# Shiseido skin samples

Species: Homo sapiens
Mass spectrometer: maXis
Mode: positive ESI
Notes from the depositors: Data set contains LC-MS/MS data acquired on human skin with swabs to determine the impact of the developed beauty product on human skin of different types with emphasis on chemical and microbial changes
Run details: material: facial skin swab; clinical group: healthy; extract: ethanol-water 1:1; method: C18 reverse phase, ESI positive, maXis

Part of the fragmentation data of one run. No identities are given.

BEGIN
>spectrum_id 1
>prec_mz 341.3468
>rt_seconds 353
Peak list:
341.3500 -- 100
317.1433 -- 2
297.2952 -- 15
296.2923 -- 73
282.2766 -- 2
241.1457 -- 3
211.1434 -- 4
186.9349 -- 4
163.1156 -- 4
149.0674 -- 3
END

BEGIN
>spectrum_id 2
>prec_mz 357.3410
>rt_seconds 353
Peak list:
355.6939 -- 6
355.3654 -- 8
355.1475 -- 13
345.3812 -- 4
339.2235 -- 4
337.8675 -- 4
337.2186 -- 4
331.2103 -- 7
328.8871 -- 6
318.9243 -- 5
297.2944 -- 8
297.2612 -- 5
296.2920 -- 100
282.2754 -- 14
251.0886 -- 4
234.1010 -- 4
189.1051 -- 4
110.0687 -- 6
END

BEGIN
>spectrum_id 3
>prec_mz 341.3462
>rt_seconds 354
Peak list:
341.3503 -- 99
339.2689 -- 5
297.2964 -- 13
296.2934 -- 100
END

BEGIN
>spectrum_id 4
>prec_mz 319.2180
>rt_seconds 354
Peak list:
319.2221 -- 100
317.3152 -- 6
317.2819 -- 24
317.1167 -- 4
316.2776 -- 3
307.9974 -- 6
301.2169 -- 15
300.2815 -- 3
299.2851 -- 5
299.1817 -- 4
298.9013 -- 6
295.9448 -- 5
278.8958 -- 4
258.0866 -- 5
256.2306 -- 7
125.0952 -- 6
107.0897 -- 11
106.0846 -- 13
END

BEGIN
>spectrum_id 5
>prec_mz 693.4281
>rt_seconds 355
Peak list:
693.4373 -- 100
690.4843 -- 2
610.1022 -- 1
493.2614 -- 2
482.4673 -- 1
425.1444 -- 1
376.2713 -- 2
358.2035 -- 1
338.2543 -- 2
309.2791 -- 2
298.2666 -- 1
297.9299 -- 1
284.1368 -- 2
227.0812 -- 2
188.1500 -- 1
178.0330 -- 1
133.0805 -- 3
90.0615 -- 1
END

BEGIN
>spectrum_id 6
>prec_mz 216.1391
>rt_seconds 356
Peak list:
206.0270 -- 22
204.0267 -- 11
196.1198 -- 43
180.0568 -- 100
178.0357 -- 31
162.0462 -- 49
157.0792 -- 55
144.9222 -- 33
144.0315 -- 75
142.0144 -- 85
120.0808 -- 8
95.0861 -- 25
END

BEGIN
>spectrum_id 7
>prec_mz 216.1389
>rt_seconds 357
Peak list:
180.0535 -- 100
178.0340 -- 35
176.9758 -- 18
170.9594 -- 20
166.0425 -- 31
151.9822 -- 27
134.9516 -- 25
132.0325 -- 27
END

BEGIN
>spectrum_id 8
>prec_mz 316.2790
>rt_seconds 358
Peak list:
314.7330 -- 9
270.8802 -- 33
267.8326 -- 38
245.0155 -- 6
233.9016 -- 33
202.1095 -- 32
191.9845 -- 38
119.0872 -- 19
106.0855 -- 100
END

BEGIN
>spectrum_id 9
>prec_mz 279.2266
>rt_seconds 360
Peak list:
279.2288 -- 100
224.1931 -- 16
223.1721 -- 13
215.8857 -- 12
209.1481 -- 18
195.1405 -- 22
179.1372 -- 14
177.1263 -- 13
173.1316 -- 30
167.1067 -- 15
153.0932 -- 13
150.1009 -- 14
137.0908 -- 16
123.1137 -- 23
109.0944 -- 13
107.0841 -- 15
95.0839 -- 52
87.0625 -- 13
END

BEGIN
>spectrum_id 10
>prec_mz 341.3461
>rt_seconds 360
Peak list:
339.3451 -- 4
339.2558 -- 4
339.2296 -- 3
298.3047 -- 6
297.2950 -- 22
296.2944 -- 100
295.2230 -- 4
271.1132 -- 3
268.2594 -- 4
260.9369 -- 3
238.2485 -- 4
230.0518 -- 5
225.0494 -- 4
89.0589 -- 4
END

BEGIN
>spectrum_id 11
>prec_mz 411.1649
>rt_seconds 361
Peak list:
393.3134 -- 13
393.1617 -- 81
349.2224 -- 21
332.2232 -- 11
331.3799 -- 8
331.2125 -- 100
314.8759 -- 9
313.2006 -- 32
305.1945 -- 14
287.1894 -- 28
279.1801 -- 11
262.8607 -- 9
261.1667 -- 11
259.1560 -- 11
243.1593 -- 27
241.1501 -- 9
225.1550 -- 25
86.0940 -- 8
END

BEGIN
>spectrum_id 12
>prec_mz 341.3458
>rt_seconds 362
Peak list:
341.3491 -- 79
339.3331 -- 3
298.0515 -- 5
297.2912 -- 18
296.7762 -- 4
296.2944 -- 100
294.9029 -- 4
269.2760 -- 4
268.2697 -- 7
253.9066 -- 9
240.2291 -- 4
163.0753 -- 5
133.9730 -- 4
END

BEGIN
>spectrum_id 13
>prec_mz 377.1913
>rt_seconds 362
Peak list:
365.0562 -- 4
360.1711 -- 5
356.0500 -- 6
353.1737 -- 3
339.8433 -- 6
324.1308 -- 3
317.1985 -- 4
298.2393 -- 28
297.2757 -- 5
297.2364 -- 100
293.1547 -- 4
284.1512 -- 4
264.8906 -- 4
263.8791 -- 4
227.1974 -- 5
201.0448 -- 4
151.0734 -- 4
95.0808 -- 4
END

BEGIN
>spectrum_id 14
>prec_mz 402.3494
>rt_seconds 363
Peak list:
402.3547 -- 100
400.1751 -- 6
284.2644 -- 23
283.2611 -- 97
END

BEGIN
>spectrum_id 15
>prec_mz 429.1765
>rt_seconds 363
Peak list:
429.1801 -- 51
426.3728 -- 9
413.1646 -- 10
412.1833 -- 16
411.1697 -- 100
393.1588 -- 41
368.3321 -- 11
349.1722 -- 10
331.2130 -- 23
323.3134 -- 11
301.2243 -- 14
287.1877 -- 15
274.8938 -- 12
273.2655 -- 10
261.1707 -- 18
243.1613 -- 20
241.1463 -- 29
157.0836 -- 18
END

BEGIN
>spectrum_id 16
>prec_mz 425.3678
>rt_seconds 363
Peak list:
406.8260 -- 10
394.8694 -- 8
389.2686 -- 9
382.1682 -- 7
365.1365 -- 6
324.3866 -- 6
323.3118 -- 37
322.3098 -- 100
312.9201 -- 7
308.2944 -- 11
304.8912 -- 6
298.1074 -- 10
293.8185 -- 8
266.9538 -- 8
216.8818 -- 13
180.9795 -- 8
151.0751 -- 8
89.0596 -- 8
END

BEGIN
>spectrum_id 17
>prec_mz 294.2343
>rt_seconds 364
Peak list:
278.2132 -- 35
277.2201 -- 100
273.1393 -- 55
250.0977 -- 70
248.1309 -- 27
216.8821 -- 41
206.8648 -- 11
179.1409 -- 59
178.9287 -- 36
161.0959 -- 41
157.0174 -- 38
149.0202 -- 49
END

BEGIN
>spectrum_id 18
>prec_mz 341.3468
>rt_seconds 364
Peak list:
339.3412 -- 8
339.3102 -- 6
327.2025 -- 9
316.1855 -- 7
305.0612 -- 7
301.1656 -- 8
300.9103 -- 8
297.2943 -- 30
296.2916 -- 100
285.1614 -- 8
285.1424 -- 6
277.8533 -- 14
277.0884 -- 9
269.9175 -- 12
257.0851 -- 9
245.2428 -- 7
163.0753 -- 31
131.0831 -- 6
END

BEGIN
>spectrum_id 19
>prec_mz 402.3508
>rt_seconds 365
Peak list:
402.3560 -- 100
400.4601 -- 2
400.3394 -- 9
400.1824 -- 2
297.2954 -- 2
284.2640 -- 12
283.2616 -- 56
END

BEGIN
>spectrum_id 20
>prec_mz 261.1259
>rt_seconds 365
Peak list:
261.1298 -- 100
245.2254 -- 6
244.1095 -- 5
232.9339 -- 8
230.9188 -- 2
224.9406 -- 7
219.1132 -- 4
184.0988 -- 4
112.1197 -- 9
END

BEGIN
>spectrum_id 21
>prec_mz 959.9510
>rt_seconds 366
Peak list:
959.9634 -- 100
958.0698 -- 9
957.8889 -- 16
939.9609 -- 12
888.6313 -- 11
862.0717 -- 10
846.3261 -- 13
837.7953 -- 9
830.6443 -- 10
828.9268 -- 11
820.0240 -- 13
716.7031 -- 13
699.5085 -- 12
684.7214 -- 15
668.3613 -- 10
504.7912 -- 11
230.9187 -- 14
107.0715 -- 14
END

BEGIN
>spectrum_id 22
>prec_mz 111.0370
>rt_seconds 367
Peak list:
99.0133 -- 100
97.0270 -- 67
END

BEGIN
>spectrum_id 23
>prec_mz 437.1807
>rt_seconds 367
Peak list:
437.1869 -- 100
420.1774 -- 7
419.1751 -- 25
417.8450 -- 6
392.8370 -- 5
376.2361 -- 6
375.2444 -- 15
373.2241 -- 5
357.2408 -- 6
354.1792 -- 5
333.1808 -- 6
331.2075 -- 13
303.8262 -- 5
287.1842 -- 8
279.1895 -- 5
261.1722 -- 9
259.1579 -- 6
201.0479 -- 5
END

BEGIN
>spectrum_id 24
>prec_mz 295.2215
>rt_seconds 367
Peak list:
295.2238 -- 39
285.0421 -- 10
278.2153 -- 30
277.2175 -- 100
277.1850 -- 17
277.0711 -- 19
273.1357 -- 31
259.2077 -- 18
241.1868 -- 17
239.9098 -- 12
226.9480 -- 23
167.1393 -- 19
163.1338 -- 20
162.9601 -- 13
161.1298 -- 22
149.1340 -- 22
109.0977 -- 9
END

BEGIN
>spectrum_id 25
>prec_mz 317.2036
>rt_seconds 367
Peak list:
317.2074 -- 100
315.3408 -- 17
315.1779 -- 13
314.2429 -- 4
300.2729 -- 6
299.8982 -- 11
290.9573 -- 12
276.1229 -- 7
275.1318 -- 1
246.2193 -- 2
228.0671 -- 6
201.1100 -- 11
193.1537 -- 9
149.0606 -- 10
89.0588 -- 23
END

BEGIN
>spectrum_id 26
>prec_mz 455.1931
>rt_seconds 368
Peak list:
453.3231 -- 7
439.1831 -- 13
438.1863 -- 19
437.1887 -- 100
424.5161 -- 10
376.2780 -- 7
375.2400 -- 25
373.2171 -- 7
373.1689 -- 8
357.2313 -- 11
349.2235 -- 7
329.8851 -- 8
323.8399 -- 7
288.1917 -- 8
287.1872 -- 13
261.1756 -- 18
226.1624 -- 8
225.1462 -- 8
END

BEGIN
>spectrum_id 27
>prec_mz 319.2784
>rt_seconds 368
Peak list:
317.2080 -- 53
314.8412 -- 20
302.0629 -- 15
251.1308 -- 27
241.9364 -- 23
225.1504 -- 16
205.9196 -- 27
187.9088 -- 28
152.0954 -- 21
151.0977 -- 100
133.0805 -- 21
89.0579 -- 61
END

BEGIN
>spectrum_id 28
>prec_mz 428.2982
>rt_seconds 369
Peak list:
420.3671 -- 22
419.1825 -- 25
406.2689 -- 19
384.2427 -- 100
340.1917 -- 22
327.1842 -- 18
322.3101 -- 19
303.8394 -- 25
279.2260 -- 16
264.1528 -- 17
263.1470 -- 24
256.1276 -- 26
237.9037 -- 28
223.1435 -- 26
217.1056 -- 29
196.1259 -- 22
133.0801 -- 30
117.0933 -- 20
END

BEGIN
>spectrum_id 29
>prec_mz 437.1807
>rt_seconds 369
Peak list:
437.1867 -- 100
421.2217 -- 6
419.1737 -- 5
393.2443 -- 4
375.2453 -- 10
359.2648 -- 4
357.2331 -- 4
349.2283 -- 5
341.2628 -- 10
333.2243 -- 4
331.2159 -- 11
313.2000 -- 4
287.1887 -- 13
279.1849 -- 7
261.1708 -- 10
259.1537 -- 5
243.1622 -- 13
241.1477 -- 5
END

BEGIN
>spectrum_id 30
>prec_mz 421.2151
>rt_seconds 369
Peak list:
419.1765 -- 10
401.1660 -- 4
398.9520 -- 3
385.8480 -- 4
365.1393 -- 4
342.2681 -- 21
341.2643 -- 100
311.1870 -- 3
END

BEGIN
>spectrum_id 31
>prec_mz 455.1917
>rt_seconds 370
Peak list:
455.1968 -- 69
439.1885 -- 13
438.1850 -- 23
437.1838 -- 100
428.8366 -- 7
419.1798 -- 7
377.2246 -- 8
375.2406 -- 13
373.2085 -- 14
343.8674 -- 9
288.1835 -- 6
287.1892 -- 22
287.0988 -- 7
285.1820 -- 8
261.1744 -- 9
243.1625 -- 17
239.1468 -- 9
225.1499 -- 9
END

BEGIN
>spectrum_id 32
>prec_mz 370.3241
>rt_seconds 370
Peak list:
368.3692 -- 29
368.2648 -- 30
334.1353 -- 20
333.1393 -- 22
328.9198 -- 19
310.3066 -- 21
300.9106 -- 21
296.2946 -- 100
283.2562 -- 47
268.2607 -- 38
247.1321 -- 27
190.9505 -- 18
185.9435 -- 28
161.1297 -- 19
154.9390 -- 20
136.9228 -- 20
106.0909 -- 25
88.0791 -- 42
END

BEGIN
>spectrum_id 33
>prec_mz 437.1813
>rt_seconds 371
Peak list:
437.1850 -- 100
435.2574 -- 10
421.2222 -- 18
419.1824 -- 23
408.3637 -- 10
401.1598 -- 13
399.3452 -- 12
375.2405 -- 38
341.2724 -- 15
331.2343 -- 13
331.2144 -- 12
313.2043 -- 18
295.0297 -- 10
275.8305 -- 9
261.1768 -- 13
243.1608 -- 11
225.1459 -- 15
89.0569 -- 16
END

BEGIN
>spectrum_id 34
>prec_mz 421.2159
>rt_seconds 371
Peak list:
419.2722 -- 13
419.1658 -- 29
401.1694 -- 18
369.1661 -- 10
366.1519 -- 24
355.8333 -- 13
345.2329 -- 11
342.3071 -- 9
341.2633 -- 100
322.2480 -- 11
320.2921 -- 9
316.1685 -- 11
314.0916 -- 9
309.8951 -- 13
279.2155 -- 9
269.9216 -- 10
173.1343 -- 9
166.0765 -- 17
END

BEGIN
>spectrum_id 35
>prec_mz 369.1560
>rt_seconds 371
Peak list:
367.3671 -- 100
357.1657 -- 20
353.1845 -- 16
352.2869 -- 17
350.8607 -- 16
344.8639 -- 16
339.9148 -- 15
334.1353 -- 17
324.3131 -- 22
323.3106 -- 16
322.3076 -- 40
309.2775 -- 42
297.2921 -- 31
296.2961 -- 62
283.2601 -- 78
268.2618 -- 24
190.9373 -- 15
172.9350 -- 18
END

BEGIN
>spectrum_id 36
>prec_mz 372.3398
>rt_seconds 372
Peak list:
372.3448 -- 98
370.3326 -- 3
285.2632 -- 3
284.2651 -- 12
283.2619 -- 100
END

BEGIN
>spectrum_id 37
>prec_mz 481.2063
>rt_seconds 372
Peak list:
481.2115 -- 100
478.9901 -- 3
462.7440 -- 3
458.2191 -- 3
419.2691 -- 19
401.2563 -- 15
383.9982 -- 3
375.2339 -- 7
357.2302 -- 4
331.2178 -- 9
314.1859 -- 4
269.1786 -- 5
261.1753 -- 6
251.0859 -- 3
244.1630 -- 3
241.1416 -- 5
197.1168 -- 3
133.0864 -- 4
END

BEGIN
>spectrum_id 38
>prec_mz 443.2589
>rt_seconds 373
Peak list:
441.1866 -- 5
427.2614 -- 6
423.1939 -- 7
420.1864 -- 8
404.2012 -- 7
392.7366 -- 6
365.3054 -- 7
364.3120 -- 22
363.3046 -- 100
231.1139 -- 7
227.2003 -- 8
226.9072 -- 8
222.9737 -- 6
196.1236 -- 16
151.0991 -- 5
133.0796 -- 5
132.0529 -- 7
85.0978 -- 6
END

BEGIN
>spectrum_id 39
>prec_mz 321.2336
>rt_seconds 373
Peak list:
319.2220 -- 44
318.8379 -- 25
310.0238 -- 90
298.8815 -- 73
290.7412 -- 92
287.1874 -- 87
268.8703 -- 100
151.0949 -- 74
END

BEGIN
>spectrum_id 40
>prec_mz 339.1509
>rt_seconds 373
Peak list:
339.1553 -- 100
337.0982 -- 11
320.2054 -- 5
300.9170 -- 10
292.8995 -- 7
287.2643 -- 7
278.8948 -- 8
268.3197 -- 7
212.1677 -- 6
149.1242 -- 5
142.9370 -- 6
END

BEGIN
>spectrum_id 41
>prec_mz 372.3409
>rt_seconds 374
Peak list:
372.3456 -- 98
310.3040 -- 4
285.2650 -- 4
284.2662 -- 12
283.2615 -- 100
190.9525 -- 4
END

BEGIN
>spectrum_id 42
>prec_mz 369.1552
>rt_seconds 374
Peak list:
367.3660 -- 100
351.1467 -- 90
344.8749 -- 35
333.1575 -- 66
327.9934 -- 25
323.3024 -- 32
322.3014 -- 37
321.9038 -- 30
320.2976 -- 19
309.8556 -- 20
296.2931 -- 95
289.2291 -- 19
283.2597 -- 99
268.2700 -- 31
208.9601 -- 49
190.9507 -- 90
154.9275 -- 31
136.9197 -- 37
END

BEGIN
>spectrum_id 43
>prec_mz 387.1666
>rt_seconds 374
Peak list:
387.1715 -- 100
385.2928 -- 17
370.1622 -- 19
369.1573 -- 86
359.8680 -- 8
351.1740 -- 8
347.4051 -- 10
335.1380 -- 9
319.9148 -- 8
317.1670 -- 13
316.9439 -- 8
316.8418 -- 8
272.8867 -- 10
192.9568 -- 11
190.9510 -- 19
172.9440 -- 11
154.9319 -- 12
136.9203 -- 19
END

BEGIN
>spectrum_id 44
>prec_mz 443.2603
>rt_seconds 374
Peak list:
441.4346 -- 5
437.1984 -- 10
421.1800 -- 7
395.7978 -- 5
384.2029 -- 7
364.3193 -- 14
363.3101 -- 100
333.0856 -- 8
312.3689 -- 9
309.3010 -- 5
304.2491 -- 9
300.9050 -- 7
276.1488 -- 9
241.9608 -- 7
234.9443 -- 9
196.0813 -- 11
149.0116 -- 6
129.0541 -- 6
END

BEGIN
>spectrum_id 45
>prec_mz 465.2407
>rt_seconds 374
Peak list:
463.1774 -- 13
438.1465 -- 14
428.8583 -- 8
386.2935 -- 46
385.2910 -- 100
367.2169 -- 9
355.0826 -- 11
339.1532 -- 8
329.3724 -- 10
310.2785 -- 18
309.2707 -- 8
269.8329 -- 11
266.7978 -- 9
248.9357 -- 12
161.0621 -- 10
133.0876 -- 11
111.1166 -- 15
99.1142 -- 9
END

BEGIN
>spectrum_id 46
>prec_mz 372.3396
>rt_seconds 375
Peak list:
370.1636 -- 3
285.2668 -- 14
284.2663 -- 15
283.2604 -- 100
145.0541 -- 3
END

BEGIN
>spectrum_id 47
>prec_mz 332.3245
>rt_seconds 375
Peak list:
330.3425 -- 17
305.8887 -- 12
302.0287 -- 7
275.1413 -- 8
241.2686 -- 46
240.2663 -- 100
239.9940 -- 11
233.9268 -- 13
233.0467 -- 9
227.8783 -- 19
225.9205 -- 14
211.1216 -- 19
187.1219 -- 10
91.0529 -- 82
END

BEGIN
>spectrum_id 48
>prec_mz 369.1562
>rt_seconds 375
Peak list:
367.2550 -- 29
366.8611 -- 16
352.1749 -- 16
351.3649 -- 15
344.1211 -- 17
336.2037 -- 15
324.0055 -- 16
308.2729 -- 15
296.8556 -- 22
296.2892 -- 26
283.2588 -- 100
282.9075 -- 17
268.2647 -- 25
266.8554 -- 17
190.9511 -- 44
172.9422 -- 17
154.9338 -- 20
113.1333 -- 18
END

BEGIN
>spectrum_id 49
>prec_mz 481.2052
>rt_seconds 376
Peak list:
481.2108 -- 100
478.7793 -- 19
425.1778 -- 18
420.2799 -- 27
419.2728 -- 59
402.2615 -- 13
401.2538 -- 29
368.8882 -- 14
355.2369 -- 25
305.1949 -- 15
288.2087 -- 14
283.2575 -- 18
277.1725 -- 15
251.0827 -- 15
243.1584 -- 13
218.0794 -- 19
122.0840 -- 16
101.0970 -- 16
END

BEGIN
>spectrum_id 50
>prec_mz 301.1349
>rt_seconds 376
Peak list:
301.1389 -- 100
299.0536 -- 18
293.1625 -- 16
290.8866 -- 18
285.2707 -- 28
283.1665 -- 40
283.0153 -- 9
282.8785 -- 22
277.1576 -- 24
275.1445 -- 23
272.1729 -- 6
270.9479 -- 26
256.2238 -- 28
245.8969 -- 18
223.1907 -- 20
211.2113 -- 28
177.1062 -- 19
165.1280 -- 30
END

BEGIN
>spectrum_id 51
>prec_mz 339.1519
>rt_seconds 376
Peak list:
339.1524 -- 100
337.2043 -- 16
337.1029 -- 22
328.8622 -- 20
321.1522 -- 13
320.2947 -- 14
319.1845 -- 12
317.9092 -- 27
309.1423 -- 16
299.2563 -- 12
296.3033 -- 12
283.1412 -- 23
279.2314 -- 12
276.1513 -- 12
268.3225 -- 23
242.9291 -- 23
178.9949 -- 16
142.9396 -- 12
END

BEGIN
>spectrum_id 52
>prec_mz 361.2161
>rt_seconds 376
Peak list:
260.1575 -- 7
259.1534 -- 45
186.0831 -- 6
185.0795 -- 100
157.0124 -- 5
139.0024 -- 6
130.0206 -- 4
129.0171 -- 59
111.0081 -- 8
END

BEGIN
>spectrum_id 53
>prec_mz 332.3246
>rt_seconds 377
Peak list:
316.9071 -- 6
313.1983 -- 7
312.7026 -- 10
297.2487 -- 10
295.8973 -- 6
285.2291 -- 7
275.1533 -- 7
271.2053 -- 12
271.0115 -- 14
257.1419 -- 13
241.2690 -- 18
240.2677 -- 100
236.8245 -- 7
172.0765 -- 5
91.0540 -- 66
END

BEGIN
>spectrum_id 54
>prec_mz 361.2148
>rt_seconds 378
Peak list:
359.1731 -- 5
335.1861 -- 5
332.3607 -- 5
307.1834 -- 4
279.2278 -- 5
263.8416 -- 4
260.1568 -- 6
259.1523 -- 34
229.1786 -- 5
214.0005 -- 6
212.9278 -- 5
186.0831 -- 4
185.0818 -- 100
157.0155 -- 4
129.0181 -- 26
111.0071 -- 6
END

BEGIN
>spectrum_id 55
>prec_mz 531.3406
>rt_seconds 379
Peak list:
529.3615 -- 59
509.9978 -- 25
507.4911 -- 100
451.3631 -- 59
440.8257 -- 34
412.0090 -- 30
410.8576 -- 25
396.3004 -- 26
366.0644 -- 25
332.8590 -- 26
303.2280 -- 28
277.1010 -- 30
209.1728 -- 29
133.0838 -- 25
102.0629 -- 26
97.1015 -- 25
85.0691 -- 26
82.0733 -- 24
END

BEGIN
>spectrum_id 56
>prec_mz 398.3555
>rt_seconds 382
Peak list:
378.0063 -- 6
350.8667 -- 5
350.4063 -- 5
324.3263 -- 6
321.1461 -- 4
316.8353 -- 3
311.3118 -- 5
310.2777 -- 24
309.2779 -- 100
296.2916 -- 10
281.8939 -- 5
266.8412 -- 5
242.1008 -- 4
175.1532 -- 4
172.0926 -- 4
116.1056 -- 3
100.0039 -- 5
95.0823 -- 5
END

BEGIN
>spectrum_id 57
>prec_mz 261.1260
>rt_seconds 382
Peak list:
202.0929 -- 100
182.0555 -- 98
END

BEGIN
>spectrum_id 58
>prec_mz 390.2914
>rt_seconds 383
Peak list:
388.2179 -- 33
387.8858 -- 45
385.1728 -- 50
371.8750 -- 35
368.8781 -- 41
368.0992 -- 38
335.8478 -- 49
329.8989 -- 80
321.2108 -- 40
301.9109 -- 38
292.8968 -- 41
283.1666 -- 30
276.8897 -- 30
249.1144 -- 100
223.0618 -- 50
190.9550 -- 33
189.0387 -- 36
123.1174 -- 45
END

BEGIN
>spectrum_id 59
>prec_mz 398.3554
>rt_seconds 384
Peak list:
398.3610 -- 84
391.3678 -- 4
371.8601 -- 4
363.2828 -- 5
362.1652 -- 4
335.8157 -- 4
322.2112 -- 4
311.8734 -- 5
311.3056 -- 5
310.3517 -- 5
310.2881 -- 4
309.2770 -- 100
303.1863 -- 6
296.2961 -- 23
294.9045 -- 5
242.9863 -- 5
181.1713 -- 5
137.0602 -- 5
END

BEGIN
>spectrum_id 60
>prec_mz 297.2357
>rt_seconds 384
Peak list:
282.2474 -- 13
280.2285 -- 15
279.9766 -- 19
279.2303 -- 100
270.9092 -- 12
268.8759 -- 13
251.2334 -- 14
233.2307 -- 21
219.2005 -- 16
183.1360 -- 13
179.1066 -- 16
175.1471 -- 15
161.1277 -- 14
135.1192 -- 21
123.1240 -- 15
121.0989 -- 20
109.1011 -- 47
95.0837 -- 24
END
